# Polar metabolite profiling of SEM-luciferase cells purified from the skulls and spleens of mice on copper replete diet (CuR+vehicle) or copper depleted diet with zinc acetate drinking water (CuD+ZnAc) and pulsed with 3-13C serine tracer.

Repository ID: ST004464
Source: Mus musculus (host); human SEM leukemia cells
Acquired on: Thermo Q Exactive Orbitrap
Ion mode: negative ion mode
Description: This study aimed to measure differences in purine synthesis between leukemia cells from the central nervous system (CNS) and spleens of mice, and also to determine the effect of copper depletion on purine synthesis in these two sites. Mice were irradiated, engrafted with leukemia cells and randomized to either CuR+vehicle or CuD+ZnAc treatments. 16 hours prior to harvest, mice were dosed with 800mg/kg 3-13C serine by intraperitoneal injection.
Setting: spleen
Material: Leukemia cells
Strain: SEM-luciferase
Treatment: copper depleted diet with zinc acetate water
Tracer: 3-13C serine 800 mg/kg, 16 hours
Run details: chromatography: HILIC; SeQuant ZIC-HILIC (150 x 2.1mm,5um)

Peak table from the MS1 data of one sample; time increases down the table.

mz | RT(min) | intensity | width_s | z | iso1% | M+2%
303.037 | 12.94 | 5.9e5 | 22 | 1 | 15 | -
139.004 | 12.94 | 2.6e5 | 29 | - | - | -
185.010 | 12.94 | 2.2e5 | 20 | - | - | -
166.999 | 12.94 | 1.6e5 | 16 | - | - | -
143.976 | 12.96 | 3.1e5 | 15 | - | - | -
301.021 | 12.96 | 1.6e5 | 29 | - | - | -
249.026 | 12.96 | 1.3e5 | 28 | - | - | -
104.036 | 12.96 | 1.2e5 | 6 | - | - | -
375.039 | 12.96 | 1.2e5 | 42 | - | - | -
183.030 | 12.96 | 1.1e5 | 35 | - | - | -
449.058 | 12.96 | 8.0e4 | 5 | - | - | -
312.009 | 12.98 | 1.6e5 | 39 | - | - | -
87.045 | 12.98 | 1.1e5 | 32 | - | - | -
178.051 | 12.98 | 8.3e4 | 9 | - | - | -
170.119 | 13.00 | 8.1e4 | 6 | - | - | -
533.080 | 13.02 | 2.1e5 | 26 | - | - | -
210.987 | 13.02 | 1.4e5 | 14 | - | - | -
263.041 | 13.02 | 8.5e4 | 16 | - | - | -
142.999 | 13.04 | 2.0e6 | 25 | 1 | 5 | -
124.988 | 13.04 | 6.3e5 | 15 | - | - | -
187.025 | 13.04 | 3.3e5 | 76 | - | - | -
219.015 | 13.04 | 3.1e5 | 20 | - | - | -
100.004 | 13.04 | 1.7e5 | 136 | - | - | -
407.029 | 13.04 | 1.1e5 | 18 | - | - | -
278.999 | 13.04 | 1.0e5 | 22 | - | - | -
209.977 | 13.04 | 8.6e4 | 33 | - | - | -
215.998 | 13.06 | 2.9e5 | 19 | - | - | -
396.972 | 13.06 | 2.0e5 | 9 | - | - | -
251.470 | 13.06 | 1.2e5 | 8 | - | - | -
219.052 | 13.06 | 1.1e5 | 25 | - | - | -
150.020 | 13.06 | 1.0e5 | 19 | - | - | -
125.900 | 13.08 | 2.3e5 | 21 | - | - | -
203.020 | 13.08 | 1.4e5 | 90 | - | - | -
127.040 | 13.08 | 1.3e5 | 69 | - | - | -
127.052 | 13.08 | 1.0e5 | 45 | - | - | -
222.042 | 13.08 | 9.0e4 | 7 | - | - | -
182.046 | 13.08 | 8.1e4 | 32 | - | - | -
148.994 | 13.08 | 7.6e4 | 27 | - | - | -
205.036 | 13.10 | 1.5e5 | 63 | - | - | -
341.110 | 13.10 | 7.7e4 | 19 | - | - | -
140.983 | 13.12 | 1.4e5 | 27 | - | - | -
591.086 | 13.12 | 1.3e5 | 19 | - | - | -
152.012 | 13.12 | 8.8e4 | 14 | - | - | -
186.114 | 13.14 | 9.9e4 | 12 | - | - | -
276.037 | 13.14 | 9.5e4 | 19 | - | - | -
169.008 | 13.14 | 9.4e4 | 16 | - | - | -
385.064 | 13.14 | 9.1e4 | 7 | - | - | -
185.119 | 13.14 | 8.8e4 | 32 | - | - | -
72.009 | 13.14 | 7.4e4 | 11 | - | - | -
125.901 | 13.16 | 2.6e5 | 16 | - | - | -
290.033 | 13.16 | 1.1e5 | 36 | - | - | -
317.052 | 13.16 | 1.1e5 | 8 | - | - | -
265.057 | 13.16 | 1.1e5 | 8 | - | - | -
504.931 | 13.16 | 9.2e4 | 14 | - | - | -
184.026 | 13.16 | 7.7e4 | 5 | - | - | -
295.886 | 13.18 | 7.2e5 | 81 | 1 | 11 | -
227.093 | 13.18 | 1.2e5 | 125 | - | - | -
116.007 | 13.18 | 8.8e4 | 28 | - | - | -
402.996 | 13.18 | 8.0e4 | 12 | - | - | -
154.004 | 13.20 | 1.4e5 | 25 | - | - | -
162.020 | 13.20 | 1.2e5 | 116 | - | - | -
338.046 | 13.20 | 1.1e5 | 31 | - | - | -
416.948 | 13.20 | 9.5e4 | 28 | - | - | -
201.982 | 13.20 | 9.0e4 | 15 | - | - | -
192.031 | 13.20 | 8.5e4 | 22 | - | - | -
239.141 | 13.20 | 8.3e4 | 35 | - | - | -
367.053 | 13.22 | 6.8e5 | 53 | - | - | -
175.017 | 13.22 | 2.2e5 | 39 | - | - | -
351.058 | 13.22 | 1.2e5 | 43 | - | - | -
206.047 | 13.22 | 9.0e4 | 15 | - | - | -
134.018 | 13.22 | 8.7e4 | 14 | - | - | -
228.933 | 13.22 | 8.7e4 | 28 | - | - | -
163.062 | 13.22 | 8.2e4 | 14 | - | - | -
269.249 | 13.22 | 7.9e4 | 29 | - | - | -
216.052 | 13.22 | 7.8e4 | 7 | - | - | -
111.009 | 13.24 | 2.4e6 | 16 | - | - | -
297.884 | 13.24 | 5.5e5 | 46 | - | - | -
311.881 | 13.24 | 1.1e5 | 27 | - | - | -
373.024 | 13.24 | 1.1e5 | 24 | - | - | -
177.020 | 13.24 | 1.0e5 | 96 | - | - | -
142.015 | 13.24 | 1.0e5 | 135 | - | - | -
151.982 | 13.24 | 8.5e4 | 18 | - | - | -
226.997 | 13.26 | 4.6e5 | 35 | - | - | -
365.038 | 13.26 | 2.1e5 | 21 | - | - | -
396.972 | 13.26 | 2.0e5 | 6 | - | - | -
299.881 | 13.26 | 1.3e5 | 74 | - | - | -
118.023 | 13.26 | 1.0e5 | 114 | - | - | -
175.033 | 13.28 | 1.9e5 | 32 | - | - | -
370.957 | 13.28 | 1.7e5 | 22 | - | - | -
292.978 | 13.28 | 1.6e5 | 24 | - | - | -
154.003 | 13.28 | 1.2e5 | 25 | - | - | -
238.021 | 13.28 | 1.2e5 | 92 | - | - | -
170.046 | 13.28 | 9.4e4 | 59 | - | - | -
104.036 | 13.28 | 8.6e4 | 20 | - | - | -
235.046 | 13.28 | 7.7e4 | 46 | - | - | -
180.976 | 13.28 | 7.5e4 | 12 | - | - | -
307.031 | 13.30 | 1.1e5 | 11 | - | - | -
116.072 | 13.30 | 9.8e4 | 38 | - | - | -
546.977 | 13.32 | 1.9e5 | 21 | - | - | -
96.960 | 13.34 | 1.6e6 | 45 | - | - | -
231.948 | 13.34 | 2.5e5 | 20 | - | - | -
146.018 | 13.34 | 1.6e5 | 81 | - | - | -
139.999 | 13.34 | 1.3e5 | 93 | - | - | -
233.945 | 13.34 | 9.9e4 | 15 | - | - | -
100.012 | 13.34 | 9.7e4 | 33 | - | - | -
114.937 | 13.34 | 9.2e4 | 29 | - | - | -
319.032 | 13.36 | 3.6e5 | 23 | - | - | -
368.057 | 13.36 | 9.3e4 | 38 | - | - | -
260.993 | 13.36 | 8.4e4 | 20 | - | - | -
241.218 | 13.37 | 1.1e5 | 47 | - | - | -
162.894 | 13.37 | 9.9e4 | 26 | - | - | -
272.985 | 13.39 | 1.0e5 | 12 | - | - | -
173.958 | 13.41 | 9.5e4 | 34 | - | - | -
157.062 | 13.41 | 8.2e4 | 31 | - | - | -
198.062 | 13.41 | 7.6e4 | 13 | - | - | -
165.067 | 13.41 | 7.6e4 | 25 | - | - | -
133.015 | 13.43 | 9.8e5 | 9 | - | - | -
210.973 | 13.43 | 3.1e5 | 130 | - | - | -
160.026 | 13.43 | 9.6e4 | 52 | - | - | -
201.114 | 13.43 | 8.8e4 | 62 | - | - | -
197.979 | 13.45 | 2.1e5 | 8 | - | - | -
345.059 | 13.45 | 1.5e5 | 13 | - | - | -
215.093 | 13.45 | 9.0e4 | 20 | - | - | -
150.056 | 13.45 | 8.6e4 | 9 | - | - | -
373.043 | 13.47 | 2.6e5 | 22 | - | - | -
158.935 | 13.47 | 1.2e5 | 76 | - | - | -
153.992 | 13.47 | 1.1e5 | 8 | - | - | -
235.122 | 13.47 | 9.3e4 | 41 | - | - | -
213.041 | 13.47 | 8.4e4 | 34 | - | - | -
212.057 | 13.47 | 8.1e4 | 6 | - | - | -
175.018 | 13.49 | 2.1e5 | 38 | - | - | -
288.950 | 13.49 | 2.0e5 | 144 | - | - | -
219.052 | 13.49 | 9.8e4 | 39 | - | - | -
146.025 | 13.49 | 9.4e4 | 68 | - | - | -
243.052 | 13.49 | 9.3e4 | 33 | - | - | -
420.052 | 13.49 | 9.0e4 | 9 | - | - | -
219.176 | 13.49 | 8.1e4 | 27 | - | - | -
203.057 | 13.51 | 1.9e5 | 97 | - | - | -
372.972 | 13.51 | 1.5e5 | 76 | - | - | -
226.000 | 13.51 | 1.1e5 | 34 | - | - | -
387.058 | 13.51 | 8.9e4 | 9 | - | - | -
123.999 | 13.53 | 2.2e6 | 5 | - | - | -
321.048 | 13.53 | 2.5e5 | 27 | - | - | -
398.019 | 13.53 | 1.8e5 | 26 | - | - | -
215.020 | 13.53 | 1.5e5 | 20 | - | - | -
217.072 | 13.53 | 1.1e5 | 174 | - | - | -
199.062 | 13.53 | 8.3e4 | 75 | - | - | -
222.041 | 13.53 | 8.2e4 | 26 | - | - | -
385.064 | 13.53 | 7.4e4 | 15 | - | - | -
435.080 | 13.55 | 5.5e5 | 53 | - | - | -
419.048 | 13.55 | 4.3e5 | 22 | - | - | -
257.031 | 13.55 | 4.1e5 | 22 | - | - | -
196.062 | 13.55 | 2.6e5 | 18 | - | - | -
343.049 | 13.55 | 2.5e5 | 14 | - | - | -
178.999 | 13.55 | 1.7e5 | 16 | - | - | -
239.020 | 13.55 | 1.4e5 | 18 | - | - | -
137.533 | 13.55 | 1.2e5 | 11 | - | - | -
184.986 | 13.55 | 1.1e5 | 9 | - | - | -
114.937 | 13.55 | 7.4e4 | 5 | - | - | -
159.528 | 13.57 | 1.7e6 | 12 | 2 | 15 | -
110.025 | 13.57 | 1.6e6 | 170 | - | - | -
364.027 | 13.57 | 3.4e5 | 16 | - | - | -
291.026 | 13.57 | 2.4e5 | 16 | - | - | -
209.010 | 13.57 | 2.3e5 | 16 | - | - | -
533.079 | 13.57 | 1.9e5 | 15 | - | - | -
203.093 | 13.57 | 1.0e5 | 11 | - | - | -
198.041 | 13.57 | 9.0e4 | 19 | - | - | -
96.970 | 13.59 | 2.0e6 | 80 | - | - | -
172.062 | 13.59 | 4.7e5 | 13 | - | - | -
245.031 | 13.59 | 3.2e5 | 14 | - | - | -
479.070 | 13.59 | 2.7e5 | 30 | - | - | -
440.012 | 13.59 | 2.0e5 | 14 | - | - | -
390.983 | 13.59 | 1.9e5 | 23 | - | - | -
502.015 | 13.59 | 1.5e5 | 9 | - | - | -
386.010 | 13.59 | 1.4e5 | 14 | - | - | -
449.059 | 13.59 | 1.1e5 | 25 | - | - | -
193.025 | 13.59 | 9.1e4 | 39 | - | - | -
240.052 | 13.61 | 2.4e6 | 12 | 1 | 12 | -
342.045 | 13.61 | 1.7e6 | 14 | - | - | -
216.052 | 13.61 | 1.6e6 | 13 | 1 | 12 | -
418.031 | 13.61 | 4.2e5 | 13 | - | - | -
424.037 | 13.61 | 2.7e5 | 11 | - | - | -
715.946 | 13.61 | 2.5e5 | 21 | - | - | -
663.118 | 13.61 | 2.2e5 | 11 | - | - | -
685.101 | 13.61 | 1.8e5 | 9 | - | - | -
516.949 | 13.61 | 1.3e5 | 34 | - | - | -
166.999 | 13.61 | 1.1e5 | 21 | - | - | -
707.081 | 13.61 | 9.0e4 | 7 | - | - | -
311.881 | 13.61 | 8.0e4 | 9 | - | - | -
258.062 | 13.61 | 7.9e4 | 7 | - | - | -
275.042 | 13.63 | 1.1e6 | 18 | 1 | 14 | -
227.020 | 13.63 | 4.5e5 | 15 | - | - | -
128.528 | 13.63 | 3.0e5 | 9 | - | - | -
284.042 | 13.63 | 2.6e5 | 13 | - | - | -
436.083 | 13.63 | 1.1e5 | 40 | - | - | -
461.059 | 13.63 | 9.5e4 | 40 | - | - | -
394.993 | 13.63 | 9.3e4 | 132 | - | - | -
214.072 | 13.63 | 9.1e4 | 23 | - | - | -
261.026 | 13.63 | 8.6e4 | 15 | - | - | -
182.994 | 13.63 | 8.5e4 | 16 | - | - | -
328.049 | 13.63 | 8.0e4 | 7 | - | - | -
155.072 | 13.63 | 7.9e4 | 45 | - | - | -
111.009 | 13.65 | 2.4e6 | 59 | - | - | -
123.999 | 13.65 | 2.3e6 | 21 | - | - | -
331.032 | 13.65 | 3.6e5 | 94 | - | - | -
197.010 | 13.65 | 2.9e5 | 18 | - | - | -
197.997 | 13.65 | 2.3e5 | 9 | - | - | -
358.019 | 13.65 | 1.3e5 | 14 | - | - | -
233.031 | 13.65 | 1.1e5 | 95 | - | - | -
155.035 | 13.65 | 1.1e5 | 18 | - | - | -
291.073 | 13.67 | 1.1e5 | 13 | - | - | -
91.030 | 13.67 | 1.0e5 | 82 | - | - | -
206.046 | 13.67 | 9.1e4 | 22 | - | - | -
141.031 | 13.67 | 8.4e4 | 52 | - | - | -
341.197 | 13.67 | 8.1e4 | 56 | - | - | -
197.978 | 13.69 | 2.3e5 | 50 | - | - | -
433.064 | 13.69 | 1.3e5 | 58 | - | - | -
260.993 | 13.73 | 8.2e4 | 15 | - | - | -
175.034 | 13.75 | 2.0e5 | 14 | - | - | -
154.004 | 13.75 | 1.5e5 | 15 | - | - | -
273.062 | 13.75 | 1.3e5 | 18 | - | - | -
178.015 | 13.75 | 8.3e4 | 7 | - | - | -
125.900 | 13.77 | 2.3e5 | 36 | - | - | -
150.002 | 13.77 | 9.3e4 | 60 | - | - | -
184.026 | 13.77 | 8.4e4 | 38 | - | - | -
276.037 | 13.77 | 7.3e4 | 18 | - | - | -
145.099 | 13.78 | 9.6e5 | 21 | 1 | 9 | -
175.033 | 13.78 | 1.8e5 | 36 | - | - | -
164.989 | 13.78 | 8.5e4 | 15 | - | - | -
273.026 | 13.82 | 3.7e5 | 39 | - | - | -
153.113 | 13.82 | 3.1e5 | 20 | - | - | -
175.019 | 13.82 | 1.9e5 | 22 | - | - | -
271.010 | 13.82 | 1.5e5 | 27 | - | - | -
287.042 | 13.82 | 1.2e5 | 34 | - | - | -
196.026 | 13.82 | 9.1e4 | 47 | - | - | -
171.988 | 13.84 | 1.3e5 | 49 | - | - | -
175.014 | 13.84 | 9.5e4 | 8 | - | - | -
301.021 | 13.84 | 9.0e4 | 34 | - | - | -
186.041 | 13.84 | 8.8e4 | 9 | - | - | -
417.069 | 13.84 | 8.4e4 | 22 | - | - | -
219.176 | 13.84 | 7.9e4 | 19 | - | - | -
207.024 | 13.86 | 1.0e5 | 35 | - | - | -
193.062 | 13.86 | 8.7e4 | 73 | - | - | -
131.072 | 13.86 | 7.6e4 | 27 | - | - | -
109.030 | 13.86 | 7.5e4 | 80 | - | - | -
165.031 | 13.86 | 7.3e4 | 16 | - | - | -
175.018 | 13.88 | 2.0e5 | 39 | - | - | -
153.991 | 13.88 | 1.7e5 | 104 | - | - | -
178.015 | 13.88 | 9.1e4 | 25 | - | - | -
259.010 | 13.90 | 2.8e5 | 15 | - | - | -
228.994 | 13.90 | 1.9e5 | 92 | - | - | -
170.996 | 13.90 | 1.5e5 | 20 | - | - | -
191.057 | 13.90 | 1.1e5 | 112 | - | - | -
231.052 | 13.90 | 9.9e4 | 27 | - | - | -
278.999 | 13.90 | 7.5e4 | 32 | - | - | -
197.997 | 13.92 | 2.3e5 | 16 | - | - | -
125.900 | 13.94 | 3.0e5 | 25 | - | - | -
396.997 | 13.94 | 1.3e5 | 22 | - | - | -
317.016 | 13.94 | 1.2e5 | 34 | - | - | -
205.072 | 13.94 | 9.6e4 | 49 | - | - | -
393.033 | 13.94 | 8.5e4 | 8 | - | - | -
186.114 | 13.94 | 7.8e4 | 39 | - | - | -
285.026 | 13.96 | 3.5e5 | 22 | - | - | -
531.978 | 13.96 | 2.2e5 | 20 | - | - | -
197.979 | 13.96 | 2.1e5 | 48 | - | - | -
116.072 | 13.96 | 9.2e4 | 8 | - | - | -
139.976 | 13.96 | 7.7e4 | 68 | - | - | -
175.088 | 13.96 | 7.4e4 | 6 | - | - | -
123.999 | 13.98 | 2.1e6 | 66 | - | - | -
101.025 | 13.98 | 1.9e6 | 114 | - | - | -
563.950 | 13.98 | 1.4e5 | 28 | - | - | -
126.056 | 13.98 | 1.1e5 | 70 | - | - | -
155.035 | 13.98 | 9.3e4 | 39 | - | - | -
369.009 | 13.98 | 8.6e4 | 14 | - | - | -
209.977 | 13.98 | 8.4e4 | 80 | - | - | -
166.999 | 14.02 | 1.1e5 | 56 | - | - | -
197.046 | 14.02 | 8.0e4 | 21 | - | - | -
201.982 | 14.02 | 7.5e4 | 31 | - | - | -
319.014 | 14.04 | 2.2e5 | 28 | - | - | -
197.997 | 14.04 | 1.7e5 | 6 | - | - | -
335.009 | 14.04 | 7.5e4 | 15 | - | - | -
333.047 | 14.06 | 4.4e5 | 28 | - | - | -
210.041 | 14.06 | 8.7e4 | 15 | - | - | -
74.007 | 14.06 | 8.5e4 | 45 | - | - | -
130.088 | 14.06 | 7.5e4 | 66 | - | - | -
562.973 | 14.08 | 1.3e5 | 23 | - | - | -
216.910 | 14.08 | 8.7e4 | 56 | - | - | -
148.994 | 14.08 | 8.7e4 | 32 | - | - | -
163.062 | 14.08 | 8.1e4 | 22 | - | - | -
224.907 | 14.10 | 9.2e4 | 18 | - | - | -
157.062 | 14.10 | 7.4e4 | 31 | - | - | -
349.043 | 14.12 | 1.5e5 | 19 | - | - | -
239.141 | 14.14 | 9.6e4 | 34 | - | - | -
140.983 | 14.14 | 9.4e4 | 23 | - | - | -
341.110 | 14.14 | 7.7e4 | 21 | - | - | -
150.002 | 14.16 | 9.0e4 | 23 | - | - | -
431.048 | 14.18 | 1.7e5 | 22 | - | - | -
197.996 | 14.18 | 1.6e5 | 19 | - | - | -
541.069 | 14.18 | 1.4e5 | 21 | - | - | -
442.934 | 14.20 | 5.3e5 | 22 | - | - | -
175.021 | 14.20 | 3.4e5 | 8 | - | - | -
175.017 | 14.20 | 1.5e5 | 16 | - | - | -
212.021 | 14.20 | 7.6e4 | 8 | - | - | -
444.929 | 14.20 | 7.5e4 | 9 | - | - | -
228.161 | 14.23 | 8.9e4 | 34 | - | - | -
206.047 | 14.23 | 7.7e4 | 43 | - | - | -
222.041 | 14.25 | 9.0e4 | 23 | - | - | -
527.959 | 14.25 | 8.8e4 | 23 | - | - | -
443.936 | 14.27 | 1.0e5 | 22 | - | - | -
178.052 | 14.27 | 8.7e4 | 70 | - | - | -
260.993 | 14.27 | 8.4e4 | 8 | - | - | -
195.087 | 14.29 | 2.3e5 | 21 | - | - | -
175.033 | 14.29 | 1.4e5 | 9 | - | - | -
193.036 | 14.29 | 9.5e4 | 46 | - | - | -
189.005 | 14.29 | 8.5e4 | 43 | - | - | -
124.988 | 14.29 | 7.6e4 | 12 | - | - | -
183.030 | 14.29 | 7.4e4 | 59 | - | - | -
205.095 | 14.31 | 1.5e5 | 23 | - | - | -
505.979 | 14.31 | 1.3e5 | 13 | - | - | -
252.486 | 14.31 | 9.3e4 | 7 | - | - | -
154.003 | 14.31 | 9.3e4 | 9 | - | - | -
210.041 | 14.31 | 8.0e4 | 33 | - | - | -
156.078 | 14.31 | 7.4e4 | 16 | - | - | -
94.984 | 14.31 | 7.4e4 | 12 | - | - | -
229.036 | 14.31 | 7.3e4 | 32 | - | - | -
131.083 | 14.33 | 4.8e5 | 25 | - | - | -
125.900 | 14.33 | 2.2e5 | 29 | - | - | -
236.005 | 14.33 | 1.8e5 | 134 | - | - | -
136.892 | 14.33 | 1.4e5 | 55 | - | - | -
341.197 | 14.33 | 7.9e4 | 29 | - | - | -
72.009 | 14.33 | 7.8e4 | 35 | - | - | -
173.105 | 14.35 | 2.8e6 | 22 | 1 | 7 | -
183.113 | 14.35 | 2.0e6 | 22 | - | - | -
197.997 | 14.35 | 2.0e5 | 18 | - | - | -
127.052 | 14.35 | 1.1e5 | 96 | - | - | -
214.072 | 14.35 | 8.2e4 | 12 | - | - | -
216.982 | 14.35 | 8.1e4 | 14 | - | - | -
131.072 | 14.35 | 8.0e4 | 114 | - | - | -
154.987 | 14.35 | 7.5e4 | 32 | - | - | -
235.079 | 14.37 | 8.4e4 | 22 | - | - | -
254.016 | 14.43 | 6.4e5 | 108 | - | - | -
138.094 | 14.43 | 3.0e5 | 23 | - | - | -
178.060 | 14.43 | 8.9e4 | 19 | - | - | -
139.040 | 14.43 | 7.6e4 | 39 | - | - | -
185.119 | 14.43 | 7.5e4 | 39 | - | - | -
165.031 | 14.43 | 7.4e4 | 14 | - | - | -
96.960 | 14.45 | 1.2e6 | 86 | - | - | -
254.982 | 14.45 | 8.8e5 | 16 | 1 | 8 | -
196.977 | 14.45 | 1.2e5 | 18 | - | - | -
182.110 | 14.45 | 9.5e4 | 15 | - | - | -
114.935 | 14.45 | 8.8e4 | 70 | - | - | -
219.176 | 14.45 | 8.8e4 | 60 | - | - | -
130.015 | 14.45 | 7.6e4 | 35 | - | - | -
178.015 | 14.45 | 7.4e4 | 45 | - | - | -
111.009 | 14.47 | 2.0e6 | 48 | - | - | -
99.009 | 14.47 | 1.3e6 | 30 | - | - | -
259.047 | 14.47 | 2.5e5 | 18 | - | - | -
546.977 | 14.47 | 1.5e5 | 22 | - | - | -
277.057 | 14.49 | 2.1e5 | 16 | - | - | -
321.048 | 14.49 | 9.5e4 | 11 | - | - | -
199.025 | 14.49 | 7.3e4 | 31 | - | - | -
272.985 | 14.51 | 1.1e5 | 18 | - | - | -
175.018 | 14.53 | 2.4e5 | 29 | - | - | -
215.093 | 14.53 | 9.7e4 | 149 | - | - | -
134.895 | 14.55 | 4.4e5 | 76 | - | - | -
112.938 | 14.55 | 1.9e5 | 14 | - | - | -
117.929 | 14.55 | 1.8e5 | 93 | - | - | -
325.912 | 14.55 | 1.7e5 | 14 | - | - | -
195.906 | 14.57 | 2.9e5 | 65 | - | - | -
274.951 | 14.57 | 1.9e5 | 41 | - | - | -
230.981 | 14.57 | 1.4e5 | 26 | - | - | -
519.051 | 14.57 | 1.1e5 | 14 | - | - | -
198.000 | 14.57 | 1.0e5 | 49 | - | - | -
163.062 | 14.57 | 8.7e4 | 26 | - | - | -
367.008 | 14.57 | 8.0e4 | 27 | - | - | -
309.916 | 14.57 | 7.4e4 | 8 | - | - | -
416.948 | 14.57 | 7.4e4 | 50 | - | - | -
203.093 | 14.57 | 7.3e4 | 62 | - | - | -
273.884 | 14.59 | 1.2e5 | 59 | - | - | -
299.881 | 14.59 | 9.1e4 | 44 | - | - | -
196.904 | 14.59 | 9.0e4 | 67 | - | - | -
155.989 | 14.61 | 1.0e5 | 22 | - | - | -
197.978 | 14.63 | 2.2e5 | 21 | - | - | -
154.981 | 14.63 | 8.2e4 | 39 | - | - | -
229.977 | 14.65 | 1.8e6 | 32 | - | - | -
116.929 | 14.65 | 1.5e6 | 78 | - | - | -
185.987 | 14.65 | 6.5e5 | 38 | - | - | -
94.984 | 14.66 | 8.2e4 | 14 | - | - | -
196.026 | 14.66 | 8.0e4 | 48 | - | - | -
175.017 | 14.68 | 1.5e5 | 14 | - | - | -
187.121 | 14.70 | 9.3e4 | 21 | - | - | -
117.020 | 14.72 | 1.4e6 | 7 | - | - | -
272.884 | 14.72 | 4.5e5 | 62 | - | - | -
715.946 | 14.72 | 1.0e5 | 28 | - | - | -
127.004 | 14.74 | 1.7e6 | 14 | - | - | -
99.009 | 14.74 | 1.2e6 | 21 | - | - | -
105.020 | 14.74 | 1.2e6 | 57 | - | - | -
125.900 | 14.74 | 2.4e5 | 22 | - | - | -
285.208 | 14.74 | 8.5e4 | 34 | - | - | -
381.971 | 14.76 | 1.7e5 | 28 | - | - | -
